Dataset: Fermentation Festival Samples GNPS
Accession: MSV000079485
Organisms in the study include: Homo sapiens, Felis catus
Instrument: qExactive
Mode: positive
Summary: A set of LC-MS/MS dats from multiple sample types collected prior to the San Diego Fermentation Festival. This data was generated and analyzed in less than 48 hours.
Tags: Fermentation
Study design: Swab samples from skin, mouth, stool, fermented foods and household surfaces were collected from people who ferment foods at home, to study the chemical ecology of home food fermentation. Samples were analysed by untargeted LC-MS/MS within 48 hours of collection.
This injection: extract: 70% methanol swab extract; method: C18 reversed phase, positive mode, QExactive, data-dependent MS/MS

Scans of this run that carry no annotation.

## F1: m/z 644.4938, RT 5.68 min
m/z 133.0858 / 100, 177.1120 / 20, 117.0912 / 14, 111.1171 / 8, 131.0702 / 5, 113.1327 / 3, 221.1383 / 3, 175.0962 / 2.

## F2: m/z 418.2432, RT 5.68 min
m/z 187.0235 / 100, 169.0129 / 64, 159.0286 / 46, 141.0181 / 40, 215.0184 / 35, 123.0077 / 9, 243.0860 / 8, 225.0754 / 8, 271.0807 / 6, 197.0804 / 3, 197.0076 / 3.

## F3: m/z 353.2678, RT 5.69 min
m/z 335.2575 / 100, 165.1272 / 95, 317.2468 / 85, 289.2520 / 47, 209.1897 / 31, 279.1951 / 15, 119.0856 / 13, 161.1323 / 13, 109.0650 / 12, 133.1011 / 12, 177.1271 / 11, 175.1480 / 10, 147.1166 / 10, 105.0702 / 9, 109.1013 / 9, 163.1114 / 9, 307.2631 / 9, 135.1167 / 8, 145.1010 / 7, 121.1013 / 7, 279.2672 / 7, 237.1847 / 7.

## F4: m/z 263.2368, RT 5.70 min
m/z 263.2364 / 100, 245.2260 / 91, 109.1013 / 53, 123.1170 / 32, 147.1165 / 31, 161.1323 / 31, 121.1012 / 30, 133.1011 / 28, 135.1167 / 23, 163.1478 / 21, 119.0856 / 20, 149.1327 / 19, 107.0858 / 19, 175.1475 / 18, 189.1634 / 17, 165.1634 / 14, 105.0702 / 14, 137.1323 / 14, 179.1792 / 9, 219.2107 / 6, 177.1633 / 6, 137.0963 / 5.

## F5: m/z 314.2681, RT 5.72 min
m/z 279.2314 / 100, 139.1116 / 37, 121.1012 / 32, 261.2208 / 31, 109.1014 / 20, 123.1168 / 16, 135.1168 / 12, 107.0858 / 11, 243.2106 / 10, 137.1323 / 9, 149.1323 / 8, 203.1272 / 8, 251.2364 / 8, 147.1165 / 7, 159.1164 / 6, 133.1010 / 6, 173.1328 / 6, 131.0853 / 6, 149.0957 / 5, 161.1321 / 5, 167.1064 / 5, 119.0856 / 5.

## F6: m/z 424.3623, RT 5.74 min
m/z 133.0858 / 100, 239.1485 / 26, 177.1119 / 14, 195.1227 / 8, 151.0963 / 7, 111.1168 / 4, 113.1329 / 3, 117.0910 / 2, 169.1946 / 2.

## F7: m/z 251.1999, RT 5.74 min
m/z 109.1014 / 100, 123.1169 / 57, 251.2002 / 39, 135.1167 / 30, 121.1013 / 25, 215.1790 / 18, 107.0857 / 18, 149.1323 / 17, 137.1324 / 16, 159.1166 / 12, 233.1895 / 12, 163.1116 / 11, 177.1271 / 10, 195.1376 / 10, 145.1009 / 9, 173.1323 / 9, 149.0957 / 9, 133.1010 / 9, 131.0856 / 8, 119.0858 / 7, 181.1220 / 7, 139.1116 / 7.

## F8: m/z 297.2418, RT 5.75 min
m/z 169.1220 / 100, 109.1014 / 55, 139.1116 / 51, 183.1378 / 39, 279.2313 / 37, 123.1169 / 31, 121.1013 / 29, 251.2365 / 24, 135.1167 / 23, 107.0857 / 22, 261.2207 / 16, 127.1118 / 13, 149.1322 / 13, 147.1165 / 12, 133.1010 / 10, 137.1324 / 10, 173.1320 / 10, 153.1273 / 10, 155.1430 / 10, 243.2107 / 9, 149.0961 / 9, 131.0854 / 8.

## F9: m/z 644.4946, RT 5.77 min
m/z 133.0858 / 100, 177.1119 / 20, 117.0912 / 11, 111.1171 / 4, 131.0703 / 4, 169.1950 / 3, 113.1328 / 3.

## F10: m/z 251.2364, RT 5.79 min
m/z 169.1585 / 100, 109.1014 / 60, 251.2363 / 56, 121.1013 / 24, 153.1270 / 19, 123.1169 / 19, 135.1168 / 17, 141.1272 / 14, 107.0859 / 11, 151.1481 / 10, 233.2259 / 7, 149.1320 / 6, 139.1116 / 5, 183.1742 / 4, 137.1323 / 4, 233.1536 / 4, 173.1320 / 3, 191.1794 / 2.

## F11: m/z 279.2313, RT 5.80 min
m/z 153.1272 / 100, 135.1167 / 65, 107.0857 / 62, 121.1012 / 62, 109.1014 / 59, 279.2313 / 32, 183.1376 / 27, 123.1169 / 25, 261.2209 / 22, 149.1322 / 20, 149.0234 / 20, 233.2261 / 16, 137.1323 / 16, 149.0960 / 14, 147.1168 / 14, 131.0855 / 14, 243.2103 / 14, 135.0804 / 12, 159.1167 / 12, 145.1010 / 11, 111.0806 / 11, 163.1116 / 11.

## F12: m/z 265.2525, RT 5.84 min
m/z 265.2521 / 100, 247.2415 / 80, 135.1167 / 76, 121.1012 / 61, 109.1014 / 61, 149.1323 / 53, 111.1170 / 34, 123.1169 / 29, 163.1479 / 29, 107.0857 / 27, 177.1635 / 22, 137.1323 / 14, 191.1792 / 13, 151.1479 / 13, 165.1636 / 11, 111.0807 / 10, 125.0959 / 7, 125.1325 / 6, 205.1945 / 6, 139.1117 / 6, 113.0962 / 5, 153.1271 / 4.

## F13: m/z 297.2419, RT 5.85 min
m/z 121.1012 / 100, 135.1167 / 77, 233.2259 / 64, 107.0857 / 58, 167.1427 / 35, 149.1323 / 34, 109.1014 / 33, 243.2102 / 18, 261.2207 / 16, 137.1323 / 15, 123.1170 / 15, 183.1377 / 15, 151.1478 / 14, 153.1272 / 12, 163.1478 / 10, 125.0961 / 9, 279.2316 / 8, 251.2360 / 8, 173.1321 / 7, 161.1321 / 7, 177.1636 / 7, 145.1012 / 7.

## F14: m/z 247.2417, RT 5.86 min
m/z 247.2415 / 100, 135.1167 / 72, 121.1012 / 63, 149.1323 / 52, 163.1478 / 37, 107.0858 / 37, 177.1636 / 30, 109.1014 / 28, 191.1792 / 19, 123.1169 / 13, 151.1479 / 8, 137.1325 / 7, 165.1635 / 7, 205.1943 / 7, 111.1170 / 3, 179.1794 / 3, 124.0867 / 2.

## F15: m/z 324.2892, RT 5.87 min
m/z 247.2416 / 100, 135.1167 / 82, 149.1323 / 77, 121.1012 / 66, 109.1014 / 60, 163.1479 / 53, 107.0857 / 44, 265.2521 / 43, 177.1635 / 43, 139.1116 / 41, 153.1272 / 38, 125.0961 / 37, 123.1169 / 36, 111.1170 / 36, 191.1792 / 31, 167.1430 / 29, 306.2787 / 26, 111.0806 / 26, 181.1584 / 19, 115.0756 / 17, 137.1322 / 17, 195.1746 / 16.

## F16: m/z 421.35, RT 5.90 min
m/z 133.0859 / 100, 177.1121 / 12, 239.1486 / 11, 151.0963 / 7, 195.1225 / 6, 111.1169 / 6, 339.2197 / 5, 357.2299 / 4, 180.9898 / 3, 113.1326 / 3, 125.1325 / 2.

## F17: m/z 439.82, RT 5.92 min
m/z 133.0858 / 100, 134.0892 / 26, 239.1485 / 14, 177.1120 / 14, 240.1519 / 11, 151.0961 / 5, 178.1155 / 5, 102.0679 / 5, 195.1226 / 4, 111.1170 / 4, 124.0805 / 2, 117.0911 / 2, 196.1266 / 2, 422.3531 / 2, 113.1326 / 2, 131.0705 / 2.

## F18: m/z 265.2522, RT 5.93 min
m/z 265.2523 / 100, 247.2414 / 79, 135.1167 / 65, 121.1013 / 60, 109.1015 / 56, 149.1322 / 42, 107.0858 / 33, 163.1474 / 31, 123.1167 / 30, 111.1173 / 30, 177.1636 / 17, 151.1476 / 13, 125.0959 / 13, 191.1794 / 13, 125.1327 / 7, 165.1639 / 6, 111.0807 / 6, 137.1327 / 6, 139.1112 / 5, 178.9189 / 3.

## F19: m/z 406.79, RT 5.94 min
m/z 133.0857 / 100, 384.2447 / 67, 384.7467 / 45, 177.1121 / 37, 393.2093 / 25, 233.0688 / 24, 333.1879 / 22, 277.0942 / 12, 251.0782 / 10, 365.1486 / 9, 293.1451 / 9, 289.1616 / 8, 207.0540 / 8, 349.1817 / 7, 195.1227 / 7, 371.2461 / 6, 399.2671 / 6, 131.0698 / 6, 139.9935 / 6.

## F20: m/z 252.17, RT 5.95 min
m/z 161.0645 / 100, 233.0692 / 18, 207.0537 / 13, 139.0514 / 10, 163.0271 / 6, 160.0569 / 5, 189.0429 / 4.

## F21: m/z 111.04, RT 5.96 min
m/z 108.4995 / 100.

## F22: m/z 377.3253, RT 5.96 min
m/z 133.0858 / 100, 195.1225 / 37, 151.0963 / 15, 177.1118 / 12, 107.0705 / 11, 111.1171 / 4.

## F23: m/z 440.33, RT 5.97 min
m/z 133.0858 / 100, 134.0893 / 38, 135.0903 / 18, 177.1118 / 13, 241.1532 / 12, 240.1524 / 11, 102.0679 / 8, 239.1483 / 7, 178.1151 / 6, 252.1661 / 6, 124.0808 / 5, 111.1171 / 5, 151.0967 / 4, 117.0910 / 4, 195.1221 / 4, 230.1528 / 4, 423.3569 / 3, 179.1168 / 3, 196.1260 / 3, 293.2105 / 3, 131.0703 / 2, 153.1008 / 2.

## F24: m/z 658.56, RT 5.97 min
m/z 133.0858 / 100, 177.1120 / 19, 117.0911 / 11, 111.1171 / 5, 131.0703 / 4, 113.1326 / 3, 175.0965 / 3, 125.1324 / 2, 127.1482 / 2.

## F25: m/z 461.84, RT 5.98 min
m/z 133.0859 / 100, 415.2728 / 42, 102.0678 / 27, 415.1842 / 23, 433.1920 / 20, 177.1127 / 17, 416.2755 / 12, 416.1851 / 11, 146.0937 / 9, 124.0808 / 9, 371.2453 / 8, 345.2324 / 7, 434.1944 / 7, 389.2566 / 5, 301.2040 / 5, 433.2813 / 4, 131.0703 / 4, 317.1718 / 3, 145.1011 / 3, 109.1017 / 3, 117.0911 / 3, 359.0226 / 3.

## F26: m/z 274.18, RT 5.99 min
m/z 274.1790 / 100, 183.0776 / 17, 161.0645 / 6, 233.0692 / 4, 251.0795 / 3, 252.1655 / 2, 207.0537 / 2, 163.0275 / 2, 182.0699 / 1, 189.0433 / 1, 259.0858 / 1, 139.0514 / 1.

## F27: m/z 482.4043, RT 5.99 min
m/z 133.0859 / 100, 177.1120 / 24, 283.1750 / 11, 239.1478 / 4, 117.0910 / 4, 111.1170 / 4, 195.1220 / 4, 113.1325 / 4, 125.1323 / 3, 151.0962 / 2.

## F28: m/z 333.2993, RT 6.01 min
m/z 151.0964 / 100, 133.0859 / 67, 107.0706 / 13, 111.1171 / 3.

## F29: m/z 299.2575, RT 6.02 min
m/z 141.1272 / 100, 123.1169 / 55, 109.1014 / 43, 107.0858 / 30, 245.2260 / 26, 111.1170 / 26, 133.1011 / 24, 147.1167 / 18, 253.2521 / 16, 121.1013 / 16, 161.1322 / 15, 119.0857 / 15, 137.1323 / 13, 163.1479 / 12, 263.2367 / 12, 135.1167 / 11, 235.2416 / 10, 149.1324 / 10, 175.1477 / 9, 105.0701 / 8, 151.1114 / 8, 165.1271 / 8.

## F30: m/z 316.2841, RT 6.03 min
m/z 141.1272 / 100, 245.2259 / 50, 123.1169 / 42, 253.2521 / 38, 263.2365 / 34, 109.1014 / 33, 111.1170 / 32, 299.2575 / 30, 133.1012 / 25, 107.0858 / 23, 147.1167 / 19, 161.1322 / 17, 281.2467 / 16, 175.1480 / 16, 121.1012 / 15, 163.1479 / 14, 119.0855 / 13, 149.1323 / 13, 235.2412 / 13, 125.1325 / 12, 137.1324 / 12, 151.1114 / 12.

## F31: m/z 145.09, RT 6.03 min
m/z 121.9662 / 100, 122.0193 / 53, 103.9559 / 16, 112.0344 / 6.

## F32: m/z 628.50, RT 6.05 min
m/z 325.1979 / 100, 326.2012 / 99, 133.0858 / 34, 177.1118 / 8, 103.0392 / 3, 269.1353 / 3, 117.0913 / 3.

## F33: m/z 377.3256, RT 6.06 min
m/z 133.0858 / 100, 195.1224 / 44, 151.0960 / 15, 177.1122 / 14, 107.0706 / 12, 111.1172 / 2.

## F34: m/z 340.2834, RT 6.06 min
m/z 340.2838 / 100, 298.2734 / 82, 280.2632 / 29, 263.2366 / 15, 245.2260 / 13, 142.1589 / 11, 322.2734 / 10, 109.1014 / 9, 147.1165 / 7, 161.1320 / 6, 133.1013 / 6, 111.1168 / 6, 175.1484 / 6, 123.1169 / 5, 172.1328 / 5, 135.1169 / 5, 121.1011 / 4, 149.1322 / 4, 154.1222 / 4, 163.1479 / 4, 165.1267 / 4, 119.0857 / 3.

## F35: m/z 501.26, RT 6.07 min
m/z 501.2572 / 100, 445.1953 / 37, 215.0440 / 32, 399.1901 / 24, 427.1849 / 20, 371.1223 / 20, 401.2061 / 10, 343.1279 / 6, 327.1321 / 5, 345.1438 / 4, 389.1324 / 4, 297.0501 / 3, 271.0705 / 2, 158.9816 / 2, 315.0598 / 2, 269.0556 / 2, 443.3314 / 1.

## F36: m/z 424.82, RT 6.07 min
m/z 180.9894 / 100, 181.9928 / 27, 162.9789 / 14, 152.9946 / 14, 182.9937 / 7, 199.0000 / 4, 163.9823 / 4, 237.0517 / 4, 133.0859 / 3, 238.0552 / 3, 134.9839 / 3, 153.9979 / 3.

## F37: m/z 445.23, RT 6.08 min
m/z 445.2320 / 100, 315.0962 / 65, 389.1692 / 59, 259.0337 / 42, 179.0676 / 31, 343.1638 / 22, 333.1067 / 22, 371.1587 / 14, 287.1012 / 11, 177.0284 / 7, 345.1793 / 5, 289.1169 / 3, 277.0444 / 3, 231.0393 / 3, 233.0909 / 2, 202.9710 / 1.

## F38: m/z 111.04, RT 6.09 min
m/z 109.3025 / 100.

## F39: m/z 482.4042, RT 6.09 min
m/z 133.0858 / 100, 177.1119 / 23, 283.1747 / 14, 195.1217 / 5, 239.1482 / 5, 117.0912 / 3, 111.1171 / 2, 151.0963 / 2, 127.1484 / 2, 183.2104 / 2.

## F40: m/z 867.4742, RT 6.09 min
m/z 445.2319 / 100, 389.1691 / 23, 315.0961 / 17, 259.0337 / 7, 371.1587 / 6, 343.1636 / 5, 333.1064 / 4, 179.0676 / 4.

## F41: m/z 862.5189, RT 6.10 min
m/z 180.9893 / 100, 237.0517 / 25, 311.1247 / 10, 293.1141 / 8, 152.9944 / 7, 162.9787 / 6, 367.1871 / 5, 198.9999 / 4, 255.0623 / 3, 349.1767 / 2.

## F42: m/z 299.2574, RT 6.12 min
m/z 109.1014 / 100, 245.2260 / 81, 133.1011 / 56, 111.1170 / 53, 123.1169 / 53, 147.1165 / 48, 161.1322 / 48, 121.1012 / 42, 175.1481 / 41, 263.2362 / 37, 119.0856 / 37, 107.0858 / 36, 149.1323 / 34, 135.1167 / 32, 163.1478 / 30, 137.1324 / 27, 179.1429 / 25, 151.1115 / 25, 155.1427 / 22, 189.1637 / 22, 165.1273 / 21, 105.0702 / 20.

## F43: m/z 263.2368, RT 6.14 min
m/z 263.2365 / 100, 245.2259 / 95, 109.1014 / 58, 147.1166 / 34, 121.1013 / 33, 123.1169 / 31, 133.1012 / 31, 161.1322 / 28, 175.1479 / 26, 149.1324 / 25, 135.1165 / 24, 163.1479 / 22, 107.0858 / 22, 119.0853 / 18, 137.1323 / 15, 165.1637 / 15, 105.0701 / 12, 189.1640 / 12, 179.1788 / 10, 219.2106 / 10, 151.1478 / 9, 151.1115 / 7.

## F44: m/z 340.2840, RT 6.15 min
m/z 298.2736 / 100, 340.2842 / 42, 280.2633 / 35, 142.1591 / 10, 263.2370 / 9, 322.2725 / 7, 245.2267 / 6, 109.1016 / 5, 161.1318 / 3, 172.1328 / 3, 111.1171 / 3, 154.1225 / 3, 184.1692 / 3, 133.1014 / 2.

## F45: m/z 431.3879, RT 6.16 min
m/z 413.3775 / 100, 395.3670 / 64, 159.1167 / 46, 213.1637 / 22, 147.1168 / 20, 187.1478 / 18, 173.1323 / 18, 201.1636 / 18, 133.1012 / 17, 161.1322 / 17, 109.1015 / 17, 145.1011 / 17, 135.1167 / 16, 105.0702 / 16, 255.2103 / 16, 149.1326 / 14, 241.1949 / 13, 215.1791 / 13, 121.1012 / 12, 123.1170 / 11, 111.1172 / 11, 107.0858 / 10.

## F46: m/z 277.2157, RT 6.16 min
m/z 277.2159 / 100, 135.1167 / 80, 149.1324 / 76, 121.1012 / 74, 107.0858 / 55, 133.1011 / 26, 109.1014 / 21, 163.1480 / 20, 147.1166 / 18, 105.0701 / 14, 119.0857 / 13, 161.1322 / 10, 235.1691 / 9, 259.2052 / 9, 221.1531 / 9, 159.1168 / 7, 123.1171 / 7, 131.0853 / 7, 171.1162 / 7, 145.1011 / 6, 175.1476 / 6, 207.1374 / 6.

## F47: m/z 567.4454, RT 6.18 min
m/z 133.0859 / 100, 177.1120 / 15, 117.0910 / 11, 111.1170 / 2, 211.0941 / 2, 447.3484 / 2.

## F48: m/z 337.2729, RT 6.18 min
m/z 337.2735 / 100, 109.1015 / 60, 123.1170 / 37, 133.1011 / 28, 147.1168 / 28, 263.2367 / 28, 121.1012 / 27, 135.1171 / 21, 137.1322 / 20, 245.2257 / 19, 149.1321 / 18, 107.0858 / 17, 105.0702 / 15, 161.1328 / 14, 119.0858 / 13, 175.1485 / 11, 163.1481 / 11, 111.1175 / 9, 111.0808 / 5, 189.1639 / 5, 203.1421 / 4, 139.1117 / 3.

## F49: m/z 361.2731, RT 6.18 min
m/z 177.0909 / 100, 145.0647 / 42, 137.0597 / 29, 162.0673 / 7, 117.0701 / 5, 163.0749 / 5, 164.0789 / 3.

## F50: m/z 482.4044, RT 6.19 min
m/z 133.0860 / 100, 177.1121 / 25, 283.1747 / 13, 195.1225 / 6, 239.1489 / 6, 151.0964 / 3, 111.1171 / 2, 183.2102 / 2, 117.0912 / 2.

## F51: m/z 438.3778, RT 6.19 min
m/z 133.0859 / 100, 239.1486 / 30, 177.1121 / 15, 151.0963 / 9, 195.1226 / 8.

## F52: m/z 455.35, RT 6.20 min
m/z 207.1742 / 100, 229.1585 / 68, 437.3414 / 55, 455.3521 / 48, 233.1534 / 35, 189.1635 / 29, 247.1689 / 27, 133.0858 / 25, 231.1741 / 9, 419.3308 / 7, 147.1167 / 7, 109.1014 / 7, 119.0859 / 7, 133.1015 / 6, 293.2115 / 6, 215.1424 / 6, 177.1118 / 6, 163.1479 / 6, 135.1167 / 5, 397.2913 / 5, 139.0751 / 3, 203.1797 / 3.

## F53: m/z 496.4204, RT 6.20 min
m/z 133.0859 / 100, 177.1120 / 23, 283.1744 / 14, 239.1484 / 5, 195.1222 / 5, 117.0912 / 3, 111.1169 / 3, 125.1325 / 3, 127.1482 / 3, 151.0963 / 2, 141.1638 / 2.

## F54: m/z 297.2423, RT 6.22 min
m/z 121.1012 / 100, 109.1014 / 95, 107.0858 / 88, 135.0805 / 68, 135.1167 / 64, 111.0442 / 58, 101.0237 / 51, 121.0649 / 50, 279.2320 / 50, 123.1171 / 50, 219.2105 / 49, 149.0961 / 46, 243.2102 / 44, 261.2208 / 43, 149.1328 / 43, 119.0856 / 37, 131.0857 / 32, 105.0701 / 30, 123.0804 / 30, 159.1169 / 28, 133.1012 / 27, 137.1325 / 27.

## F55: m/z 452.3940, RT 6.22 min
m/z 133.0859 / 100, 239.1487 / 25, 177.1121 / 13, 151.0963 / 7, 195.1222 / 7, 435.3676 / 3, 111.1170 / 2.

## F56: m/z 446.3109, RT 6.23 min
m/z 207.0650 / 100, 179.0701 / 37, 225.0755 / 24, 281.1381 / 10, 197.0810 / 5, 125.0597 / 4, 137.0597 / 3, 235.1323 / 3, 151.0749 / 2.

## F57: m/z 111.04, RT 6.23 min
m/z 102.9566 / 100.

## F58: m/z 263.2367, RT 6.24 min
m/z 245.2260 / 100, 263.2365 / 94, 109.1015 / 91, 123.1170 / 46, 161.1322 / 42, 121.1013 / 39, 133.1011 / 31, 147.1167 / 29, 165.1636 / 27, 175.1481 / 26, 135.1168 / 25, 163.1479 / 24, 107.0859 / 23, 119.0856 / 23, 149.1323 / 22, 151.1481 / 22, 137.1324 / 18, 105.0703 / 15, 179.1787 / 13, 189.1638 / 13, 111.0805 / 8, 177.1636 / 7.

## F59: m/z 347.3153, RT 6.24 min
m/z 151.0964 / 100, 133.0858 / 47, 177.0551 / 18, 107.0707 / 14, 237.1474 / 4, 325.2146 / 4, 134.9126 / 3, 300.8571 / 3, 184.8458 / 3, 112.0298 / 3, 177.1270 / 3.

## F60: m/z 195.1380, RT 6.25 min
m/z 135.1167 / 100, 149.1324 / 97, 195.1378 / 96, 159.1167 / 86, 167.0701 / 78, 107.0857 / 75, 133.1010 / 71, 121.1014 / 55, 131.0853 / 54, 177.1274 / 49, 117.0700 / 48, 121.0648 / 34, 105.0702 / 23, 135.0809 / 19, 111.0805 / 18, 109.0650 / 13, 109.1015 / 12, 151.1115 / 12, 119.0859 / 12, 149.0596 / 12, 177.1637 / 11, 107.0494 / 10.
